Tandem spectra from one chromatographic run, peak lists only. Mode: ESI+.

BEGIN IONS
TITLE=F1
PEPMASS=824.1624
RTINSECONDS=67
622.051 100
203.145 52
623.044 17
132.102 11
476.245 7
623.097 6
157.145 5
204.153 5
END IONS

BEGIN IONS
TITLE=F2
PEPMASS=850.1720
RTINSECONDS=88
229.153 100
230.158 13
231.169 11
END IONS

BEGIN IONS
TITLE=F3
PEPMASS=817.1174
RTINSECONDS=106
622.029 100
196.096 95
179.070 31
136.076 23
623.033 17
137.062 12
197.102 9
138.071 6
147.043 6
180.079 6
198.109 4
119.047 4
540.013 4
439.158 4
END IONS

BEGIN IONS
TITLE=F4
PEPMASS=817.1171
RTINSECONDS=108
622.025 100
196.095 79
136.074 31
179.068 27
623.030 24
197.096 12
137.059 10
147.043 7
138.062 6
180.070 4
131.074 4
587.305 4
156.071 4
179.025 3
END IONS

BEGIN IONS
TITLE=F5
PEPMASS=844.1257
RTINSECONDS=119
622.030 100
623.041 17
223.106 14
177.107 7
166.075 6
END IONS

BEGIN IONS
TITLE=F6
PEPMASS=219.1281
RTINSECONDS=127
110.071 100
156.075 32
93.045 12
111.073 12
86.097 9
137.072 5
95.061 5
157.080 4
111.057 4
END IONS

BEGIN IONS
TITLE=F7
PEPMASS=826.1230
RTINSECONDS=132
622.028 100
188.070 49
205.095 21
623.030 15
189.073 6
146.060 3
END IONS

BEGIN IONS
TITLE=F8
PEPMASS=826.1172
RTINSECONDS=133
622.027 100
188.070 54
205.096 21
623.030 12
189.073 5
END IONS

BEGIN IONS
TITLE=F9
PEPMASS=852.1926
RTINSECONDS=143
231.170 100
622.035 29
229.153 27
621.986 11
132.104 11
230.156 10
252.082 8
621.929 7
116.071 6
384.112 6
232.156 4
248.044 4
623.024 3
133.105 3
END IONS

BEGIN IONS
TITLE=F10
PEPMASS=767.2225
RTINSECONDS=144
384.114 100
252.071 49
385.118 14
253.076 9
END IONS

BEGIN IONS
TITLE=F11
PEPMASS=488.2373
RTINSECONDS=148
215.137 100
304.151 79
185.092 24
245.110 24
129.102 14
152.057 12
244.132 11
216.144 10
157.094 10
305.156 10
187.072 9
244.168 9
147.073 9
213.156 8
END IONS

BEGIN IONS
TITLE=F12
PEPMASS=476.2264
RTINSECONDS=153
187.107 100
113.072 32
244.129 25
161.071 22
213.093 22
197.127 22
189.074 20
104.052 19
184.071 18
147.073 18
171.115 16
130.054 15
102.057 15
147.111 14
END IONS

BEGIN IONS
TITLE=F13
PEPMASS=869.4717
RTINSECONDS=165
869.470 100
245.183 22
358.202 14
639.386 14
244.164 12
568.343 11
325.188 9
302.135 9
203.098 9
626.322 8
86.097 7
866.403 7
231.107 7
627.325 6
END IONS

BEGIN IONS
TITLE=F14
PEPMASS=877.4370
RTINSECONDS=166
877.443 100
707.334 25
663.316 22
256.112 19
664.315 14
215.142 12
352.203 12
227.110 10
859.421 10
875.448 10
243.132 10
344.139 10
635.321 10
260.156 10
END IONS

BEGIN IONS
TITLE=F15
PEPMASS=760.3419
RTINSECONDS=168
760.344 100
249.107 20
326.170 19
213.086 15
454.228 14
377.202 12
758.417 10
129.102 10
478.254 8
568.274 7
757.402 7
751.841 6
86.096 5
250.115 4
END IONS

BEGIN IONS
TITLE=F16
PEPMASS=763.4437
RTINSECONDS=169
213.087 100
763.445 78
326.172 52
185.091 51
465.278 44
129.102 36
249.107 33
377.202 30
760.347 30
454.230 29
86.096 28
495.292 23
760.843 21
230.150 21
END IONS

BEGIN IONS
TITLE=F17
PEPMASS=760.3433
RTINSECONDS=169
760.346 100
758.406 46
454.226 30
129.104 23
377.202 21
249.106 21
757.399 19
326.172 18
758.315 13
214.094 12
710.294 11
185.089 11
426.238 10
515.250 10
END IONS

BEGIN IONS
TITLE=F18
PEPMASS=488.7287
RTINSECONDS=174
120.081 100
343.210 31
276.133 30
255.145 24
458.233 20
177.101 18
191.117 15
121.085 12
272.171 11
219.113 10
205.097 10
175.118 8
277.137 7
129.065 6
END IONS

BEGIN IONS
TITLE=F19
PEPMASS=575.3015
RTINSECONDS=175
156.077 100
203.102 83
201.124 45
304.147 35
229.154 33
185.164 31
319.136 29
575.297 29
110.071 26
434.168 25
213.124 24
217.078 23
245.128 22
136.075 19
END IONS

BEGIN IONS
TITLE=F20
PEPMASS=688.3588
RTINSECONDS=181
314.180 100
243.108 81
342.176 69
228.132 61
688.357 51
569.304 41
244.125 39
541.306 36
371.199 34
428.226 34
410.234 33
297.154 32
456.217 31
551.290 29
END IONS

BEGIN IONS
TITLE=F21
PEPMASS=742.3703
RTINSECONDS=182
558.251 100
483.215 29
384.151 29
559.256 23
270.108 15
455.225 14
667.342 12
742.365 12
560.252 10
367.123 9
466.199 9
385.174 8
339.131 8
201.121 8
END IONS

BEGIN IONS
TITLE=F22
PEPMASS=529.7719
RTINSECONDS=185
229.153 100
242.148 49
171.112 34
272.157 33
302.132 33
187.106 32
215.133 27
201.121 27
147.074 26
244.127 25
86.094 25
129.100 24
131.116 21
229.117 18
END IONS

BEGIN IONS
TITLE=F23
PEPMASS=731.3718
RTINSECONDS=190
230.115 100
215.137 87
274.101 66
398.202 57
731.367 34
243.131 29
136.075 28
187.107 27
326.171 25
201.121 22
201.085 22
300.154 22
359.190 21
209.094 20
END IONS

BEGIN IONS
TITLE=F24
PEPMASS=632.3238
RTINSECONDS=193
274.101 100
243.134 52
217.083 51
201.123 46
215.140 45
247.130 35
227.102 29
359.193 29
173.130 27
143.116 26
387.188 25
147.076 21
344.165 20
129.100 20
END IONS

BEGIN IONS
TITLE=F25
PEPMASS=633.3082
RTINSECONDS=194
274.103 100
217.080 44
359.189 30
387.184 24
215.137 20
247.128 17
143.117 12
189.085 11
201.122 10
159.092 8
227.103 7
199.181 7
300.157 7
633.304 7
END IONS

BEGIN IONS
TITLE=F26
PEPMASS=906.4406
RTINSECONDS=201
906.435 100
416.176 63
674.297 57
787.381 43
656.285 41
545.258 25
587.265 24
635.287 24
657.285 23
706.323 21
380.143 20
474.179 19
769.366 18
385.130 17
END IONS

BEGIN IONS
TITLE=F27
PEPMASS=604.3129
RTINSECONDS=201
243.132 100
215.141 97
203.103 76
213.086 67
201.121 52
199.179 45
231.099 44
228.133 39
229.119 33
120.082 31
244.129 30
86.095 29
227.176 28
129.102 27
END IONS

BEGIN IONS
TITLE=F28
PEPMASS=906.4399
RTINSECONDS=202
906.442 100
416.175 48
674.293 39
656.287 39
787.382 35
545.253 26
769.370 22
635.284 22
638.275 21
516.233 21
527.249 20
888.441 19
706.324 17
520.259 14
END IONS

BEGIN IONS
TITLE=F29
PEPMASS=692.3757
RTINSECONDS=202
342.128 100
413.167 95
431.178 48
360.142 41
414.161 24
241.081 24
343.135 21
479.257 18
689.404 16
240.133 14
316.111 14
259.093 13
213.087 13
169.096 12
END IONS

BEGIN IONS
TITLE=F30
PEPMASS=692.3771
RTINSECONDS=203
413.166 100
342.130 88
431.180 48
360.138 42
414.173 32
240.134 27
690.369 27
689.364 22
241.085 20
343.135 19
479.265 17
259.093 14
361.152 13
201.123 12
END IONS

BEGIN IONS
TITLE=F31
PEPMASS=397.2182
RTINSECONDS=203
129.101 100
147.115 45
120.079 40
185.166 38
202.078 35
86.098 34
136.073 32
244.131 30
102.055 30
130.083 24
110.069 23
84.078 22
173.130 22
121.082 19
END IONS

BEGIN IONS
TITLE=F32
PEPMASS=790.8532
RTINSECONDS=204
245.111 100
788.418 32
790.853 23
272.160 19
589.288 18
787.400 16
387.183 15
346.162 15
578.285 11
700.360 10
243.144 9
204.091 9
459.239 8
203.096 8
END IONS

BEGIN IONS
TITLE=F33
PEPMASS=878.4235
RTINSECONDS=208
431.211 100
878.421 93
448.213 41
432.213 28
413.199 24
278.115 14
136.077 14
213.081 14
545.260 14
449.222 13
314.130 11
528.242 9
201.124 9
327.126 9
END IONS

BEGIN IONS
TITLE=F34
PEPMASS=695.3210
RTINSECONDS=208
373.210 100
260.123 85
345.212 82
203.102 65
695.326 49
215.140 42
472.280 38
175.109 35
242.111 29
374.212 28
693.340 25
257.123 24
473.275 21
270.180 20
END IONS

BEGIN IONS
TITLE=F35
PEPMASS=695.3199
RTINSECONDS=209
345.212 100
373.208 100
260.124 85
242.113 77
203.102 49
472.274 42
695.326 30
175.107 30
257.123 29
156.075 27
270.182 23
672.291 22
346.217 21
143.116 20
END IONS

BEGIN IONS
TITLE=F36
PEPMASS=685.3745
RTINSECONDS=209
555.281 100
200.101 83
538.256 54
500.267 49
668.366 48
328.161 44
442.202 39
472.234 38
217.123 36
425.173 35
230.110 33
346.204 29
228.133 28
314.145 28
END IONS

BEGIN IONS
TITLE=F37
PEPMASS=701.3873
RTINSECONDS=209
413.168 100
342.130 70
431.175 48
360.139 43
241.080 20
701.386 16
259.095 15
698.368 14
414.165 14
240.135 13
361.144 13
699.369 13
343.124 12
479.260 12
END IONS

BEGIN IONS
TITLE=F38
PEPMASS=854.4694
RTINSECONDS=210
668.377 100
555.291 64
854.479 40
669.381 40
651.345 38
538.267 32
628.313 23
652.352 21
425.180 18
556.293 17
640.386 16
469.278 15
539.267 14
187.106 14
END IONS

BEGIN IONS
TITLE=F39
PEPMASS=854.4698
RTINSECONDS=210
668.372 100
555.289 53
651.346 38
538.261 34
669.373 30
200.103 19
854.466 19
556.290 17
228.133 15
425.173 15
356.195 14
652.346 14
623.348 12
640.375 11
END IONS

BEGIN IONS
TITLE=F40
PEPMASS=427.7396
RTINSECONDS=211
187.107 100
120.079 17
173.125 17
215.140 16
279.131 16
200.103 14
229.151 14
129.101 14
201.124 13
84.079 12
213.159 11
188.110 11
226.088 11
228.130 10
END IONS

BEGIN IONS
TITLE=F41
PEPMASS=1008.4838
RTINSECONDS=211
730.363 100
1008.483 96
731.356 53
601.321 45
502.244 33
631.292 31
408.174 22
279.123 20
507.239 20
385.175 17
713.372 16
760.378 16
613.282 16
280.130 16
END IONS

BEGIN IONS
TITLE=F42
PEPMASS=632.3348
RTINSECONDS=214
272.172 100
244.131 34
169.096 27
215.138 24
630.354 24
286.178 23
263.135 23
350.171 22
185.161 21
227.101 20
159.110 20
136.073 19
187.104 18
201.121 17
END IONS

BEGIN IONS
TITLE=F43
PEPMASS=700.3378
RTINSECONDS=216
187.108 100
431.183 94
544.265 65
513.297 51
432.184 46
159.113 41
244.126 40
215.143 39
359.202 39
243.134 30
316.155 28
514.310 26
485.224 25
526.254 25
END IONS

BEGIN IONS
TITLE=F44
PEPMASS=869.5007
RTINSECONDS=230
580.349 100
272.161 74
598.360 72
467.261 48
599.358 34
581.357 34
485.279 34
570.357 27
867.482 27
867.436 27
344.155 25
273.173 25
371.228 23
344.125 21
END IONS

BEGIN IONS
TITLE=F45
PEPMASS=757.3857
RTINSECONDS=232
757.383 100
129.102 61
755.455 32
754.412 26
244.106 23
755.395 22
513.314 18
229.153 17
230.116 16
514.287 15
496.265 15
513.286 15
217.121 15
754.842 14
END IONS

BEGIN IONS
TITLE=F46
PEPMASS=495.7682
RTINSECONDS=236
272.158 100
143.117 87
169.132 69
129.102 67
493.200 63
171.113 58
197.127 57
410.712 56
331.165 50
215.137 47
120.079 41
110.071 37
328.225 36
136.074 34
END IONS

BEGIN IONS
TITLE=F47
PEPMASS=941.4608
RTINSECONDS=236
741.346 100
374.197 54
742.344 52
941.475 44
503.238 36
211.144 23
298.172 20
938.463 20
183.150 20
411.257 18
531.209 17
574.319 16
293.113 16
560.277 16
END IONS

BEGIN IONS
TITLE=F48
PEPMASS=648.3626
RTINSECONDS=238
431.212 100
247.128 20
432.219 19
364.150 19
187.107 18
284.156 16
235.109 13
229.152 13
463.215 12
129.101 11
266.151 10
648.367 10
148.059 10
173.128 8
END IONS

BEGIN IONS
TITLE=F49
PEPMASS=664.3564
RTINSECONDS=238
247.111 100
215.138 29
248.114 14
249.110 8
186.085 8
318.143 8
201.122 8
316.190 7
662.346 7
640.410 6
358.201 6
661.369 6
244.128 6
129.100 6
END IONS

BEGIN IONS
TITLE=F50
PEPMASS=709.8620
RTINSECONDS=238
486.251 100
229.155 22
187.107 21
129.099 20
284.124 18
244.130 18
215.140 16
399.217 16
227.170 15
147.080 14
487.246 13
314.131 13
358.162 12
203.096 12
END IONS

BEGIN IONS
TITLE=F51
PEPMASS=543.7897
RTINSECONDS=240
283.175 100
185.164 80
529.279 59
328.186 47
213.158 41
247.108 29
129.101 25
530.286 19
186.124 16
284.179 16
86.097 16
199.179 16
247.073 14
346.142 14
END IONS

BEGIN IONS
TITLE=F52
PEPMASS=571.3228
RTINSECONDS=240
171.150 100
199.145 69
185.166 35
384.228 29
314.172 28
356.226 26
201.121 24
229.152 20
300.155 19
129.103 18
291.164 18
243.107 18
215.138 17
285.155 16
END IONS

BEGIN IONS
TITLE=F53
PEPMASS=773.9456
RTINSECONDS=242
480.279 100
481.282 30
498.290 19
462.268 18
516.302 12
482.278 9
463.269 5
499.293 4
END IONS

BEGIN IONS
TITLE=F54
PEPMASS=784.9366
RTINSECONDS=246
480.278 100
538.285 56
481.287 29
498.291 28
462.267 24
516.296 19
539.287 17
482.276 11
499.285 9
463.267 7
571.301 6
517.297 5
126.021 5
533.331 5
END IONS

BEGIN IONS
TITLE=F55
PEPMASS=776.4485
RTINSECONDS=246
480.277 100
481.280 29
462.267 23
498.289 21
482.280 9
516.300 8
463.271 7
499.290 7
126.022 5
355.264 3
END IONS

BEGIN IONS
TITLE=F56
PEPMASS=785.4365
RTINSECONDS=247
480.276 100
538.278 39
481.279 24
498.284 20
516.299 19
462.266 17
499.294 10
539.283 8
482.267 7
463.265 7
540.278 7
126.023 6
464.260 5
337.253 5
END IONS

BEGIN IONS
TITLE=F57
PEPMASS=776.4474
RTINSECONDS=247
480.280 100
481.283 27
462.270 23
498.290 23
482.281 9
516.300 8
499.295 7
463.272 7
126.022 5
337.252 3
355.263 3
END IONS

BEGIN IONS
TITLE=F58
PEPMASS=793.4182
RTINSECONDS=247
480.282 100
481.277 32
462.269 23
791.386 11
498.281 11
355.257 10
480.216 9
463.266 8
482.299 8
630.263 6
247.117 6
498.320 6
790.422 6
215.143 6
END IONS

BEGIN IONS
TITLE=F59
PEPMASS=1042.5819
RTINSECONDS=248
480.275 100
1031.583 56
481.292 48
1032.604 34
538.288 32
498.287 32
516.300 27
499.288 25
1033.599 23
539.283 14
530.320 13
462.274 11
532.330 11
482.282 11
END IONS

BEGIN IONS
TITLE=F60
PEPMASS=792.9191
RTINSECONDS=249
480.278 100
462.260 35
481.277 32
337.251 17
498.298 13
538.284 13
463.269 13
126.022 13
472.292 13
790.432 12
499.287 10
482.278 8
659.618 7
463.228 7
END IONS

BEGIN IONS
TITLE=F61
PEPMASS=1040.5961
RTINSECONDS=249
480.279 100
1031.587 37
498.289 35
538.284 34
1032.598 29
516.300 26
481.286 25
1033.582 14
517.296 14
482.278 13
462.268 13
530.317 9
483.269 9
539.282 8
END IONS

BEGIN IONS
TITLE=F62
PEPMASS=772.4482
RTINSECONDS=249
480.278 100
481.281 28
498.289 25
462.267 19
499.295 8
516.300 7
482.280 7
463.272 6
126.022 4
END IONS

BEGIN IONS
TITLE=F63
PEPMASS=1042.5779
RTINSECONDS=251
480.273 100
1031.591 61
481.285 42
538.280 40
498.286 39
1032.590 34
516.303 24
539.289 19
463.279 13
462.257 12
517.301 11
1033.588 10
480.203 9
498.211 8
END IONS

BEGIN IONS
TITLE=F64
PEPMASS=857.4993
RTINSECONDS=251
480.277 100
599.861 51
454.268 45
498.287 41
462.269 31
600.357 31
600.856 30
481.280 28
499.305 14
598.843 11
599.814 11
126.021 11
173.091 11
379.226 9
END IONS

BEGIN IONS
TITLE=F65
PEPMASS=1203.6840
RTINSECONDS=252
1031.588 100
480.275 89
1032.592 76
516.292 38
1033.591 37
498.293 28
481.273 19
482.283 12
212.147 10
1031.422 8
1075.222 8
764.895 8
1034.615 8
688.395 8
END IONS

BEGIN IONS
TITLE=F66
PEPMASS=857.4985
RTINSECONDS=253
480.277 100
454.266 37
462.261 27
599.846 27
498.284 23
481.273 20
600.357 19
517.312 11
379.232 10
242.153 10
516.293 9
201.120 8
355.262 8
185.125 8
END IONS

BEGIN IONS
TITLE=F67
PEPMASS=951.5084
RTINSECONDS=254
480.275 100
498.286 36
462.266 31
481.283 25
516.306 18
499.281 14
482.287 14
514.277 11
922.854 10
463.266 8
691.372 8
209.064 7
498.245 7
235.104 7
END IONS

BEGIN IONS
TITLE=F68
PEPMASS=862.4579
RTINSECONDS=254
480.276 100
462.270 21
481.275 19
498.288 18
516.288 13
463.259 11
482.274 10
606.831 9
246.137 9
354.180 7
229.158 7
187.106 7
450.276 6
337.254 6
END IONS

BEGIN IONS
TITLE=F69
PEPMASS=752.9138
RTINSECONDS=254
480.273 100
462.258 49
126.020 45
279.126 29
481.275 28
263.140 21
498.281 21
338.259 19
383.226 15
185.161 15
496.273 14
337.258 13
534.223 12
468.756 12
END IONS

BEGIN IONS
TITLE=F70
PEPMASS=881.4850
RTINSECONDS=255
480.272 100
498.281 27
462.263 23
481.289 18
364.226 12
496.268 11
337.248 10
229.151 10
539.271 9
417.189 9
126.022 8
734.464 8
557.335 8
201.122 7
END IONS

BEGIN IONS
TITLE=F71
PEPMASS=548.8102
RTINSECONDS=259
263.136 100
264.142 15
478.259 13
237.131 9
494.264 8
129.101 7
213.157 5
185.160 4
247.111 4
217.133 4
479.265 4
86.096 3
495.272 3
213.086 3
END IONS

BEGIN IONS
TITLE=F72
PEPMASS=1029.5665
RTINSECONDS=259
496.271 100
480.275 41
497.273 32
478.259 22
498.279 19
514.283 18
462.266 10
481.277 10
499.280 7
479.266 7
516.287 6
353.240 5
126.022 4
482.276 4
END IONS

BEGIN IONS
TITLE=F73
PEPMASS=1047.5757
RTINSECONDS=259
532.290 100
514.279 96
496.268 82
536.261 50
533.297 50
478.256 42
498.283 30
480.281 21
515.281 20
1045.544 18
516.294 16
534.296 16
538.280 14
1044.583 14
END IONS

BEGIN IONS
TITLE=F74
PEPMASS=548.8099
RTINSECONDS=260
263.136 100
129.101 15
187.109 14
264.137 13
494.273 11
237.132 8
173.127 8
454.277 8
110.071 7
86.096 7
334.175 7
199.178 7
478.260 7
120.077 6
END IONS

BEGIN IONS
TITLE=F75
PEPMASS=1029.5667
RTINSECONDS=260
496.270 100
480.273 53
462.264 30
497.272 28
498.279 25
478.260 16
463.267 11
481.283 9
514.276 8
479.260 6
499.285 5
464.264 4
353.246 4
516.283 3
END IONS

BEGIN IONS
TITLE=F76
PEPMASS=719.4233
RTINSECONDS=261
229.153 100
496.271 17
462.265 17
230.154 10
536.264 9
86.096 9
263.138 8
300.187 7
199.140 7
201.122 7
147.071 7
480.276 7
270.182 6
461.239 6
END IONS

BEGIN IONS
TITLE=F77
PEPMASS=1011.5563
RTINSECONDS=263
496.268 100
462.264 99
498.284 82
480.273 76
464.280 67
478.260 41
497.270 29
516.294 27
514.281 24
460.248 22
465.283 18
463.266 17
481.276 16
499.287 14
END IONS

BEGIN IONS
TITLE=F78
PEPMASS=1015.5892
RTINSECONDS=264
462.264 100
480.276 76
498.286 69
463.267 33
516.297 29
481.278 24
464.275 19
499.288 17
517.300 11
337.250 8
482.281 7
500.288 6
465.276 4
496.274 3
END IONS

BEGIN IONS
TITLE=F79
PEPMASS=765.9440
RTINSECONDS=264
462.265 100
498.286 65
480.276 63
516.297 35
463.268 29
499.288 19
464.274 18
481.278 17
517.302 11
337.252 11
500.291 8
518.302 6
482.273 5
465.285 4
END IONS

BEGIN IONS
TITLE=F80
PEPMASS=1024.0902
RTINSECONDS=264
516.294 100
498.282 97
480.279 41
1015.590 39
462.262 31
1016.586 31
517.301 28
499.290 27
481.274 16
518.306 10
1017.591 10
463.270 9
482.271 5
500.289 5
END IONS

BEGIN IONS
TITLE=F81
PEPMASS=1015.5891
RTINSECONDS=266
462.266 100
498.284 80
480.273 79
516.301 34
463.266 27
499.288 25
481.277 21
337.241 17
464.271 9
517.303 7
500.300 6
462.210 6
465.264 6
482.278 5
END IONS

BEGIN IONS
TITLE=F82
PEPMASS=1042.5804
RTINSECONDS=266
1031.583 100
1032.583 93
498.284 76
516.296 66
462.264 43
480.272 40
1033.595 35
533.323 29
517.297 27
499.283 23
538.272 21
481.280 19
1034.607 18
463.260 12
END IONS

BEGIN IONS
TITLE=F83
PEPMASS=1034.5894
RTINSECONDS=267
498.286 100
462.265 100
480.275 91
516.296 51
1031.586 38
463.268 32
499.289 31
481.278 30
1032.587 25
517.300 16
464.267 9
500.288 9
482.277 9
337.250 7
END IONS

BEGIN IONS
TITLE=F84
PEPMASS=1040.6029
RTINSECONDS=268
1031.589 100
1032.588 65
498.281 60
516.296 55
480.276 34
1033.590 27
533.323 24
538.274 23
462.269 20
517.302 16
499.285 16
463.257 12
1034.595 12
1036.592 9
END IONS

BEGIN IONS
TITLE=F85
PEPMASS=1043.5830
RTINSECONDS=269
1031.585 100
498.285 69
1032.587 54
516.299 52
480.276 34
1033.587 34
462.263 32
533.321 30
538.281 29
481.277 22
499.286 21
1034.594 18
517.301 15
539.284 14
END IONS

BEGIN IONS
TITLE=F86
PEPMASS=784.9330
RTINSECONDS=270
538.279 100
462.265 83
480.277 48
498.287 45
539.284 32
463.270 28
516.294 27
481.280 23
499.287 14
337.252 13
464.272 13
520.274 11
540.281 10
502.259 6
END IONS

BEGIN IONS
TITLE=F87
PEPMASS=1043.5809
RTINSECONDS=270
1031.588 100
1032.598 79
516.295 63
480.276 31
533.320 31
498.286 30
1033.589 26
517.301 23
462.266 18
499.289 17
538.280 13
1034.608 10
463.268 10
518.306 8
END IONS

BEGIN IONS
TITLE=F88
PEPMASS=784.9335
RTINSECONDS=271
538.279 100
462.264 61
480.279 38
498.283 36
463.273 23
539.281 19
516.299 17
481.278 16
520.268 11
337.249 9
499.292 8
540.273 7
500.296 6
517.302 6
END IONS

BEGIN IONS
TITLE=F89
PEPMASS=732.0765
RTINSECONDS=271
244.128 100
227.099 13
462.269 11
337.245 11
259.089 9
463.268 9
315.163 8
357.210 8
582.300 7
136.073 7
263.142 7
229.146 7
245.138 6
226.119 6
END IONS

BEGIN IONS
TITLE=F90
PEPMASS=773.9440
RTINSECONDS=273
462.264 100
480.275 71
498.286 65
516.296 34
463.269 27
499.289 20
481.278 19
517.298 11
337.251 9
464.265 8
500.288 6
482.276 6
518.296 4
END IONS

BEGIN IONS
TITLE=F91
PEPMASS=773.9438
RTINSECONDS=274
462.265 100
480.276 76
498.286 66
516.297 35
463.268 28
481.279 23
499.289 21
517.299 11
337.250 10
464.267 9
500.289 7
482.274 6
518.298 4
END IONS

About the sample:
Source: Mus musculus
Mass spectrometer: maXis
Preparation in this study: Frozen tissue extracted with methanol-water (7:3), sulfadimethoxine internal standard; reverse phase C18 LC, ESI positive, maXis Impact HD QTOF.
Health: healthy
Extract: methanol-water (7:3)
Treatment: gavage of Taurocholic acid
Material: duodenum
Method: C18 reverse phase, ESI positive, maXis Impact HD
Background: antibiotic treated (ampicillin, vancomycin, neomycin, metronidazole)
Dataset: Antibiotic Mice All Tissue
Keywords: Antibiotics, Bile Acids, Mice tissue
